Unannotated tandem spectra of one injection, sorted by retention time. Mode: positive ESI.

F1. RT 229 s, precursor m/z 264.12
246.0727 100
220.0599 12
218.0591 9
247.0472 9
204.0832 6
236.0671 4
160.0137 3
190.1379 3
202.1178 2
228.0775 2
221.9735 2
205.2276 2
206.1245 2
233.1446 2
232.0871 1
200.0413 1
219.2069 1
190.9763 1
178.0797 1

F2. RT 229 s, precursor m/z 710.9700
692.0883 100
693.0517 96
675.0605 44
667.0987 30
666.2812 28
674.2361 28
694.3002 22
680.6371 21
646.7492 18
649.1296 18
657.0402 17
701.4602 17
611.0181 16
467.3792 16
648.4796 15
391.0274 14
538.0509 12
550.5797 12
690.0757 11
504.7191 11
702.5671 11
667.6467 10

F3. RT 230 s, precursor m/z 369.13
351.0204 100
350.1626 25
352.0950 22
333.0617 16
323.0760 13
325.1151 12
324.1142 11
309.1781 6
326.2445 5
307.0402 5
332.0452 4
341.0168 4
322.0798 4
305.1356 4
334.0143 4
308.1423 3
289.2234 3
297.1624 3
290.0858 2
284.0408 2
281.1045 2
306.1585 2

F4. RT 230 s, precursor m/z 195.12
88.9097 100
133.0149 95
176.9520 75
150.9462 23
106.8980 12
138.0136 8
167.0080 8
178.0391 7
148.9738 6
153.0051 6
135.0901 4
152.1493 2
149.9492 2
138.8665 2
176.0830 2
153.8227 1
122.9883 1
164.1539 1
136.1287 1
172.8431 1

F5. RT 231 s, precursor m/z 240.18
195.0475 100
222.0399 24
149.9695 7
212.1180 4
194.0744 3
223.1185 3
196.2036 3
166.0553 2
180.0916 1
198.1646 1
177.9988 1

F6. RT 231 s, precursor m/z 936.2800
918.0314 100
895.6085 36
854.1705 23
675.3030 19
436.4631 18
887.5890 18
874.2105 18
656.2217 16
859.9109 15
642.6492 14
881.9856 14
917.2645 12
636.5556 12
775.8163 12
892.9091 11
618.7483 10
853.0344 9
676.0774 9
705.5010 8
782.0912 8
905.9520 8
604.2785 7

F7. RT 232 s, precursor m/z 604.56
586.9203 100
586.0346 92
567.9977 29
568.8809 28
560.3531 21
541.9575 10
561.1909 9
541.1976 8
558.9167 7
497.0220 7
523.1665 6
550.4617 5
495.1164 5
460.1632 5
543.3392 5
588.2152 5
532.2698 4
524.2172 4
540.3949 4
528.3821 4
569.9197 4
417.3625 4

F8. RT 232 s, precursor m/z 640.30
621.9976 100
596.0459 25
623.1795 22
604.1932 18
631.3546 13
578.2443 12
594.2423 10
595.1001 9
605.1674 8
565.1672 6
553.3126 5
472.3751 4
559.1946 4
598.7894 4
579.2250 4
597.2407 4
526.9922 4
492.1799 4
551.8748 4
622.6248 3
568.4040 3
459.0955 3

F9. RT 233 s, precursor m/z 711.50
693.0148 100
694.0507 30
667.2222 19
674.9388 16
477.4285 11
577.1586 9
676.3105 8
650.2042 8
517.0919 8
550.2643 7
672.0264 6
630.4182 6
639.3408 6
290.2731 6
668.4315 5
414.4732 5
628.9102 5
480.7361 4
632.0762 4
542.2408 4
412.3133 4
396.4104 4

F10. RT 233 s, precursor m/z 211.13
192.9922 100
194.0311 45
183.0340 26
164.9943 24
169.0153 15
166.9845 15
151.0122 11
166.0166 9
136.9728 8
153.0521 7
175.1552 7
182.1631 7
163.1666 7
149.0679 6
153.9421 6
149.8531 6
138.9635 6
202.1284 6
183.9785 5
180.8151 5
126.0668 5
180.0291 5

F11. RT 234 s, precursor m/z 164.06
121.8731 100
146.8424 15
104.8464 5
146.0223 4
113.0065 4
125.8858 3
135.9950 3
100.9161 2
83.1191 2
89.9120 1
123.1603 1
58.0573 1
128.1198 1
73.0010 1
135.1322 1

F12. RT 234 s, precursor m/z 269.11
251.0390 100
252.0201 20
223.1210 14
225.0338 13
233.0491 10
241.1792 10
250.1559 10
207.1619 8
227.0054 6
195.1231 6
224.2386 6
209.2488 6
181.1071 5
237.1391 4
226.1020 4
208.1958 4
210.1593 4
169.1952 3
205.2122 3
252.9912 3
259.7685 3
222.2568 3

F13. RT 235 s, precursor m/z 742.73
724.0007 100
724.9819 51
706.8867 18
688.9731 17
698.9901 14
576.6136 13
726.1981 12
541.1153 11
662.0962 11
341.9701 10
502.7640 9
380.1065 9
310.0611 8
586.4033 8
681.1096 8
697.1846 7
476.1942 6
698.0259 6
552.9028 6
364.0139 6
653.2009 6
660.1741 5

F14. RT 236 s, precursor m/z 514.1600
496.0827 100
497.0464 36
478.0521 18
478.8348 18
495.1762 14
470.1810 12
452.2390 10
468.1984 10
469.1814 9
461.0530 5
497.9646 4
453.2021 4
451.0278 3
423.0933 3
409.2249 3
422.3141 3
399.0305 3
425.2787 3
434.4307 3
467.2742 3
450.1556 3
502.0346 2

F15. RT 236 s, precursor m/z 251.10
233.0998 100
207.0831 34
232.0169 17
205.1352 9
189.1651 9
234.0257 9
191.0633 7
206.0813 5
215.1846 4
190.2172 4
192.0111 3
209.0361 3
208.1151 3
177.0168 3
201.1711 3
221.1645 2
220.0679 2
219.0874 2
204.2045 2
175.1112 2
179.1306 2
163.1286 2

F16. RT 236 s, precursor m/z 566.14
548.1093 100
547.2375 68
549.1171 38
530.1411 20
522.0958 19
521.1811 14
504.2801 13
531.0936 11
520.1189 9
529.1825 9
486.3102 9
519.2914 9
512.2202 6
556.4451 5
534.3564 5
507.1634 5
503.1395 5
523.2672 5
502.2029 4
478.2920 4
473.1905 4
506.2032 4

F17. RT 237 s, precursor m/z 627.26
609.1497 100
609.9438 24
608.4920 15
583.1359 15
584.1210 12
592.0515 9
565.8164 8
565.0972 7
591.3297 6
617.7060 6
582.2851 6
548.2008 6
611.0747 5
419.8268 5
563.9069 4
556.2925 4
569.0741 4
522.1987 4
547.1094 4
590.7890 4
352.8659 3
415.2769 3

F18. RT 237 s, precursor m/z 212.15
194.0967 100
195.0387 87
166.0558 19
184.1172 10
137.9016 9
203.2107 8
152.0780 7
168.8928 6
176.1346 6
170.0585 6
168.0691 6
180.0986 5
154.1019 5
167.1737 5
141.0280 4
185.1112 3
153.1613 3
111.9628 3
139.9996 2
156.1128 2
177.1093 2
165.0613 2

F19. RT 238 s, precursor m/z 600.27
582.0721 100
583.0978 42
556.1570 28
565.0084 22
556.9419 13
554.2500 12
564.0245 10
591.3210 9
550.7109 6
470.1537 5
443.4604 4
568.0034 4
562.0669 4
538.2237 4
520.2160 4
528.8279 4
510.1339 4
482.0029 4
579.7535 4
422.3723 4
539.1478 3
565.6219 3

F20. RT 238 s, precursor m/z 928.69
910.2788 100
892.1608 44
912.7684 28
718.2285 25
883.9703 24
749.5805 23
874.5001 21
388.0866 21
514.4012 19
472.9268 19
533.3043 18
708.1919 17
575.1230 17
918.9806 16
763.6616 16
515.1157 15
364.0133 15
502.1485 15
473.8688 13
829.1171 13
877.8115 13
493.9476 13

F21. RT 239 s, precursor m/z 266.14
248.0436 100
249.0470 15
222.2255 15
220.1260 11
206.0740 7
230.1257 6
238.0659 5
202.1445 4
204.0812 3
231.0685 3
221.0037 3
208.1185 3
164.0746 3
191.9725 3
224.1221 3
207.0716 2
256.8535 2
236.0155 2
141.8845 2
176.1873 2
205.1484 1
185.2034 1

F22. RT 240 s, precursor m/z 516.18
498.0776 100
498.9654 38
480.9053 36
479.9811 16
497.1629 12
472.1947 11
471.1252 8
470.0511 8
462.1619 6
453.0057 6
455.1931 5
506.9951 5
418.2240 4
463.1419 4
457.1087 4
426.1729 4
505.7751 3
427.0380 3
486.3015 3
397.1441 3
434.2550 2
407.8976 2

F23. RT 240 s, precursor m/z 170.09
151.9777 100
127.9350 92
109.8722 22
141.9500 20
123.9239 11
110.9712 11
152.9415 10
81.8912 8
126.0152 7
138.0227 5
125.0136 4
100.0306 4
113.9912 4
108.9839 4
111.9824 3
161.0892 3
126.9640 3
97.0007 2
59.9583 2
142.9966 2
98.0738 2
98.9950 2

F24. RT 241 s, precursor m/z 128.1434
82.9217 100
110.9864 72
86.0281 8
85.0940 7
110.0696 6
71.9520 5
100.9512 5

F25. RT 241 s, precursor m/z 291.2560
128.0296 100
273.0678 42
274.1147 22
246.0676 7
245.0818 6
247.0373 6
263.1761 4
230.2545 4
255.1973 4
232.1660 3
231.1804 3
248.1636 3
229.0428 3
249.0074 2
268.9345 2
219.1774 2
256.1104 2
281.7939 2
204.1363 2
206.1542 1
132.1051 1
202.9793 1

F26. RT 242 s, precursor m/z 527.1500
509.1003 100
508.1425 23
510.0083 21
481.0691 17
491.0315 14
464.9767 13
483.0925 12
482.2929 8
491.9169 7
490.0131 5
464.1269 5
462.9253 4
473.1050 4
499.1399 3
431.1392 3
480.2020 3
444.8285 3
473.8477 3
467.0849 3
466.2204 3
495.2310 2
417.0436 2

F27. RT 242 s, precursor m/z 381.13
363.0931 100
364.0797 15
335.0490 12
337.0819 10
345.0938 7
319.0884 5
321.0706 5
336.0470 4
353.1712 3
362.2934 3
320.2436 3
291.9185 2
301.0796 2
291.1478 2
295.3005 2
349.2978 2
338.0271 2
296.1480 2
371.7137 2
317.2145 2
306.0976 2
318.3960 2

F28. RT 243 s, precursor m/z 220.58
202.0844 100
203.0319 86
174.9682 65
178.0428 36
192.0871 35
176.0453 34
174.0443 29
176.9397 21
179.0265 21
193.0345 20
160.9770 18
138.9486 17
184.0066 15
89.9071 12
159.9619 11
204.0850 9
164.0833 8
145.9577 8
137.9625 8
188.0916 7
147.0743 7
152.0996 7

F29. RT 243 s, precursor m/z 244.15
226.0571 100
227.0166 15
216.0466 13
202.0473 12
199.9908 12
229.1567 11
198.0472 11
184.0090 9
208.0210 9
83.9454 8
183.0130 8
142.9306 8
182.1765 7
213.1469 5
186.0146 4
188.1103 3
155.9807 3
185.1040 3
199.0021 3
115.9821 3
168.1047 3
162.0562 3

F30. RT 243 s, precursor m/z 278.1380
260.0884 100
174.0783 35
232.0509 34
261.0282 29
234.0357 27
236.1610 18
218.1144 15
250.1950 13
233.1198 12
216.0580 11
195.9251 11
242.0459 10
214.0867 8
190.0140 6
220.0437 6
248.1392 6
219.0455 5
204.0951 5
222.0687 5
180.1838 5
234.9818 4
246.0484 4

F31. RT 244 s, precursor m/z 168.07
125.9763 100
149.9605 33
151.0658 7
139.9556 6
123.9619 4
111.9346 4
99.8793 4
126.9078 3
124.9942 3
138.0856 3
136.0230 2
121.9341 2
98.0557 2
107.9959 2
96.0161 2
110.0519 2
108.9954 1
123.1427 1
84.0257 1
110.9916 1
140.9396 1

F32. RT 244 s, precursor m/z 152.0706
109.9021 100
82.8872 48
133.9357 42
123.9435 23
111.0566 17
135.0139 12
95.9481 8
108.9854 5
125.1449 5
123.0412 2
112.0628 2
69.9138 2
106.0029 2
81.9158 2
89.9580 1
107.0963 1
97.0534 1
138.8943 1

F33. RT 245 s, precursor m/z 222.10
204.0379 100
148.0000 66
176.0163 29
174.9701 24
203.0899 23
180.0145 18
178.0664 17
205.0580 16
194.0772 16
129.9376 13
177.1104 12
207.1872 10
87.9395 9
162.1036 9
116.0613 8
163.9925 7
179.1042 6
145.9930 6
150.9873 5
102.0352 5
163.1131 5
156.1086 4

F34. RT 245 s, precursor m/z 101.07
58.9559 100
84.0040 58
72.9986 29
55.0094 28
57.9015 4
70.8769 3

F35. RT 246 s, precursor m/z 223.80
206.0670 100
205.0681 95
177.0161 22
195.0909 16
162.9541 14
179.0868 14
206.9774 13
178.1172 13
164.1825 12
180.0132 11
165.0185 9
149.0779 9
181.1553 8
150.0561 7
167.0642 7
161.9776 6
109.9158 6
191.1710 5
196.1295 5
147.9332 5
120.9990 5
151.0520 5

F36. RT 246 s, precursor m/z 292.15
274.1843 100
128.0579 19
275.1049 7
246.0873 7
248.1420 6
273.1864 5
256.2213 4
247.1486 4
232.1304 3
228.1993 3
95.9941 3
230.2887 3
129.1395 3
233.2177 2
264.2925 2
249.1139 2
204.0766 2
250.2556 1
176.1556 1
218.0992 1
260.0731 1
263.0791 1

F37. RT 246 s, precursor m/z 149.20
132.0496 100
121.0115 96
139.8730 43
107.0246 37
113.0110 29
122.0814 26
108.0752 25
92.9933 21
86.9924 21
106.1084 20
104.8862 16
133.9359 12
87.9923 12
68.9202 8
104.1129 6
133.0525 4
85.0471 4
66.9666 3

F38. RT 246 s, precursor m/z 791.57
773.1600 100
747.2505 51
739.8119 21
774.0399 18
732.9240 16
755.8643 16
409.2496 15
586.4302 15
423.9816 15
763.5151 15
716.9393 14
363.9675 12
720.8865 12
405.9664 12
772.4089 11
340.1524 11
466.3111 11
755.3289 10
304.1499 10
479.2105 10
728.9233 10
519.0062 9

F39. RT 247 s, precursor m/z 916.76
898.0877 100
753.9666 24
854.4205 21
871.3625 21
880.9075 20
835.8083 17
708.3784 15
523.2347 14
898.6447 14
766.7109 14
631.3102 14
407.2400 13
696.2355 13
490.2452 12
693.4139 12
870.2478 11
770.7632 10
758.0059 10
352.6626 10
699.0697 9
772.5790 9
379.0569 9

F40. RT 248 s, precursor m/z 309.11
291.1313 100
290.1302 34
292.0041 22
265.0959 16
273.0431 12
263.0454 12
247.0355 9
264.0928 8
262.0652 8
248.1729 4
245.1380 4
246.1562 4
249.0812 3
250.1798 3
222.1944 3
281.0834 3
300.7064 3
272.2177 3
204.0614 3
274.0867 3
232.1732 3
221.0963 3

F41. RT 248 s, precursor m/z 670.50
652.1174 100
653.1307 52
626.1534 19
635.1801 16
634.0173 14
608.2943 10
478.4859 10
609.2988 8
582.4041 8
590.1782 8
491.3253 8
492.1021 7
651.4513 7
624.2084 6
616.7318 5
573.2927 5
649.2220 5
450.7343 4
591.0165 4
445.0166 4
627.2184 4
617.4836 4

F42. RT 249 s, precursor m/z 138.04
95.9349 100
119.9377 55
109.9430 49
120.9849 42
96.9174 14
111.0644 13
94.9839 11
81.9943 10
103.9315 5
105.9989 4
123.0672 4
71.9205 3
67.9315 2
93.0766 2
93.9458 2
101.9824 2

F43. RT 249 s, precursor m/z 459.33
441.0704 100
442.0844 55
423.0577 22
415.2453 20
423.9911 15
413.1660 10
414.1424 8
416.1643 6
443.1628 5
399.2622 5
397.1150 5
395.0643 4
404.9584 4
379.0475 4
449.8474 3
380.2308 3
191.0216 3
405.4654 3
427.2059 3
440.2751 3
371.2837 2
384.2251 2

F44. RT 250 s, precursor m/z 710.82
692.1409 100
693.1501 85
666.2135 30
673.9388 17
674.7994 17
667.3716 16
609.5397 13
693.9243 13
694.5112 12
627.0575 9
542.0495 8
676.0180 7
329.8029 7
679.2357 7
657.1898 7
370.4058 6
698.9629 6
537.6386 6
583.9738 6
677.4164 5
601.1586 5
327.0585 5

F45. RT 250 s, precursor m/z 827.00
809.0415 100
808.1577 100
783.3339 38
790.5627 36
782.1619 33
765.0499 31
818.1830 29
782.7416 23
642.1689 22
712.9865 21
553.0296 21
337.8389 20
764.2208 19
435.0338 18
810.2910 18
646.7124 17
747.2276 17
453.4525 16
708.4254 15
346.2779 15
357.0378 14
628.8087 13

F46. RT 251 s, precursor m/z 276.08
258.0726 100
230.0444 25
232.1054 20
258.9773 17
231.0282 15
248.0720 15
257.0987 14
240.0285 10
233.0180 9
217.0360 8
216.0735 8
213.9968 6
245.0417 6
202.1511 6
188.1344 5
247.0131 5
234.1250 5
212.2191 4
229.0640 4
205.1720 4
219.1747 4
176.2176 4

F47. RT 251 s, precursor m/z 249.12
231.0641 100
203.0581 37
230.1032 27
231.9807 24
204.2066 18
221.2054 18
204.9800 18
206.9849 15
188.9623 8
219.2236 6
111.9596 6
220.1383 6
176.1157 6
190.2120 5
177.1109 5
206.0045 5
234.1275 5
162.0529 5
217.8336 5
213.0016 4
150.0931 4
202.1257 4

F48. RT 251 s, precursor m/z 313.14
295.1033 100
296.1041 17
269.1157 14
267.1023 12
277.1274 9
253.2090 8
285.1562 6
268.2020 4
281.2171 4
249.0958 3
240.1131 3
278.0136 3
270.2155 3
225.1885 3
234.2196 3
254.1651 2
239.1251 2
251.0772 2
294.2139 2
198.1115 2
289.8130 2
207.1641 2

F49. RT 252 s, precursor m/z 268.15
250.0934 100
194.0463 24
240.0259 20
222.0602 18
208.1196 14
251.0645 12
224.0681 9
232.0609 8
226.1320 7
222.9791 6
225.0745 4
178.1286 4
148.0957 4
149.9832 4
236.0881 4
204.0621 3
196.1166 3
259.1382 3
142.0999 3
247.9558 2
154.0810 2
212.2665 2

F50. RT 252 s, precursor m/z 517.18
499.1159 100
500.1229 20
481.0673 16
473.2249 14
482.0097 11
498.2585 10
470.9582 9
486.1229 7
489.0616 7
455.1684 6
508.1828 5
472.0768 4
507.4643 4
501.0797 4
480.3632 4
476.1311 4
456.8701 3
437.1619 3
429.3374 3
454.1648 3
343.1842 3
464.1827 3

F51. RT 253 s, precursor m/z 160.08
141.9597 100
113.9317 33
118.0535 31
99.8843 30
127.9503 17
131.9329 12
143.0400 10
98.1273 9
86.0651 7
103.9297 7
119.1069 7
112.0198 6
111.0695 6
99.0397 5
116.0471 5
102.0530 4
84.9621 4
124.1162 3
130.1161 3
115.0147 3
89.9845 2
95.0309 2

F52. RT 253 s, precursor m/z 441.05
423.0916 100
422.2212 66
405.0497 17
396.2593 17
424.1368 15
397.1737 10
379.1035 10
394.1048 9
394.9189 9
377.1168 7
378.1699 6
381.3271 5
395.4213 5
404.2387 5
380.1383 4
387.0798 4
405.9356 4
352.0924 4
361.2047 3
343.1421 3
413.3177 3
353.1458 3

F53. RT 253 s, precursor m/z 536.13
518.0865 100
517.2719 54
519.1011 38
500.0651 23
500.9106 17
490.2212 15
492.2700 14
491.3344 12
474.1487 9
499.2764 8
473.3671 8
508.0398 7
526.7109 6
461.1078 5
456.0150 5
475.1716 5
436.0411 5
417.1605 4
483.2012 4
481.7061 4
493.1918 4
502.9308 4

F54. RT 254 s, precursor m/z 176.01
158.0205 100
148.0126 38
130.0584 36
116.0741 25
159.0795 15
134.1105 15
144.1111 14
133.0890 13
130.9465 7
87.9813 6
132.0361 6
161.1272 6
99.0665 4
135.0010 4
119.8869 3
105.0869 3
126.0910 2
97.9552 2
97.1179 2
100.9130 2
147.0720 2
101.9603 1

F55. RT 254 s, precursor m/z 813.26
795.2850 100
769.0794 40
463.2696 34
668.3488 31
392.2218 28
470.3671 26
794.7369 25
399.0159 24
431.2622 23
463.7951 23
235.2374 23
628.3309 23
382.0833 21
412.8044 21
488.4011 20
794.1792 19
669.9703 18
359.3202 17
680.6998 16
738.4785 16
681.3159 16
804.2543 16

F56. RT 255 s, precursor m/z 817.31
799.1001 100
781.1133 41
737.1103 27
393.3390 26
780.0670 23
553.0436 15
781.9924 13
434.1984 13
351.0583 13
807.8032 12
431.2315 11
524.1633 10
270.1548 10
769.5120 9
763.0139 9
657.2388 9
801.5231 9
684.5814 8
797.2690 8
565.3683 8
618.8857 7
800.1642 7

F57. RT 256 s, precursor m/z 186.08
167.9548 100
125.9984 24
143.9423 23
141.9706 14
140.0397 11
127.0496 7
169.0656 7
158.1142 5
138.0570 5
130.0869 4
114.0125 4
112.0172 4
154.1146 4
140.9845 3
144.8653 3
115.9796 3
150.0160 2
142.9538 2
111.0089 2
99.0707 2
167.0907 2
158.9750 2

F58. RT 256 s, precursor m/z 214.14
168.0723 100
196.0425 46
157.8584 8
186.0538 7
197.0538 6
171.9875 6
154.1638 4
142.1492 3
140.0779 3
127.9726 3
178.0787 3
185.0836 3
111.0005 3
170.0507 2
181.9923 2
155.0348 2
172.9094 2
111.9940 2
138.0130 2
152.0529 2
166.1721 1
169.1430 1

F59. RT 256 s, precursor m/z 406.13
388.1079 100
389.0963 33
362.0652 16
371.1380 12
370.1259 10
344.1089 7
360.0302 7
361.0439 6
387.1821 5
302.0782 4
374.1595 4
346.0843 4
318.2440 3
347.3693 3
350.3968 3
378.2824 2
317.0855 2
352.2502 2
345.0904 2
316.2633 2
258.9717 2
324.2430 2

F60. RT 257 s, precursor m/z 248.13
230.0834 100
204.0799 9
202.0844 6
220.1054 6
231.0465 5
206.1664 4
229.2613 4
203.1441 3
232.1705 3
205.1213 3
188.1791 3
219.0279 2
201.1398 2
190.0557 2
212.2413 2
216.2100 2
160.0706 2
189.1118 2
176.1295 2
162.1731 1
148.1090 1
232.9898 1

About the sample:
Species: Ircinia campana
Acquired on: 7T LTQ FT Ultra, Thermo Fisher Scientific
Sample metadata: material: seawater dissolved organic matter extract; setting: near-shore hard bottom reef; treatment: exhalent seawater; method: reverse phase LC, positive ESI, FT-ICR
Data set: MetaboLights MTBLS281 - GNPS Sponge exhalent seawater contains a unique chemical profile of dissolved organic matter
